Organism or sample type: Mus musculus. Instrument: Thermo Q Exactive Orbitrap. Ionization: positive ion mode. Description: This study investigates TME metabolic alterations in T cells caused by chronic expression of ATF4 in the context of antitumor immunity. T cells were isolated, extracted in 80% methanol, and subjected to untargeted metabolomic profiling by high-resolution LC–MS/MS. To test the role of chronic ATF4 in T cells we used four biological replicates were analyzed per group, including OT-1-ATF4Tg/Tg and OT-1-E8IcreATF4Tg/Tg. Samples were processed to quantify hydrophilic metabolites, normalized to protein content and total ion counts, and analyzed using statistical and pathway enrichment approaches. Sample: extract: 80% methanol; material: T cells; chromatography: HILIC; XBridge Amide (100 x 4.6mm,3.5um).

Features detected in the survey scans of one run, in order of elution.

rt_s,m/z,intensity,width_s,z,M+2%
1516,192.1593,4.3e4,28,-,-
1516,141.1133,3.2e4,38,-,-
1516,132.0969,7.8e4,12,-,-
1516,132.0968,7.1e4,8,-,-
1518,768.5353,1.6e5,7,1,-
1518,760.5811,9.6e4,5,-,-
1518,408.3041,3.3e4,11,-,-
1519,125.0709,8.0e5,10,-,-
1519,132.1113,2.8e4,5,-,-
1520,81.0528,2.8e4,12,-,-
1521,202.1799,8.9e4,52,-,-
1521,291.9936,3.6e4,21,-,-
1521,132.1204,3.0e4,10,-,-
1522,124.0915,3.1e4,4,-,-
1523,133.1051,8.3e5,6,-,-
1524,89.1072,4.6e5,5,-,-
1524,376.2580,1.6e5,6,-,-
1524,768.5353,9.5e4,6,-,-
1525,216.1211,3.4e4,17,-,-
1525,208.1805,6.3e4,12,-,-
1526,139.1058,3.2e4,15,-,-
1527,124.0916,3.6e4,10,-,-
1528,83.0517,1.0e5,8,-,-
1530,227.1750,7.2e4,33,-,-
1530,95.0633,4.8e4,16,-,-
1531,206.1730,3.6e4,4,-,-
1531,118.0902,3.0e4,21,-,-
1531,140.0702,2.8e4,4,-,-
1531,219.1853,2.8e4,4,-,-
1535,95.0635,5.4e4,13,-,-
1535,124.0911,3.8e4,5,-,-
1535,83.0397,3.7e4,7,-,-
1536,132.0967,1.1e5,19,-,-
1536,81.0423,8.7e4,7,-,-
1538,139.1058,2.9e4,20,-,-
1538,146.1367,2.9e4,12,-,-
1539,241.1696,2.9e4,12,-,-
1539,83.0509,7.0e4,4,-,-
1539,118.0827,3.0e4,8,-,-
1540,376.2581,3.1e5,3,-,-
1540,768.5346,1.6e5,2,-,-
1540,414.2145,7.1e4,4,-,-
1540,434.3113,4.7e4,4,-,-
1540,201.1019,3.1e4,43,-,-
1540,150.1276,2.9e4,15,-,-
1540,83.0687,1.2e5,6,-,-
1540,132.1127,6.8e4,23,-,-
1544,118.0905,3.4e4,15,-,-
1547,132.0976,1.3e5,19,-,-
1549,132.1096,5.0e4,9,-,-
1549,124.0912,4.5e4,9,-,-
1549,205.1696,2.8e5,8,1,-
1549,191.1539,1.8e5,8,-,-
1549,132.1126,5.9e4,5,-,-
1549,150.1276,4.6e4,6,-,-
1549,105.1102,3.2e4,12,-,-
1549,219.1852,3.1e4,9,-,-
1550,84.0573,4.3e5,53,-,-
1550,152.1261,2.9e4,6,-,-
1552,74.0600,7.7e5,12,-,-
1552,127.1229,5.0e5,30,-,-
1553,124.0831,3.8e4,4,-,-
1554,230.1490,3.3e4,16,-,-
1557,421.3166,1.8e5,2,-,-
1557,376.2581,1.5e5,4,-,-
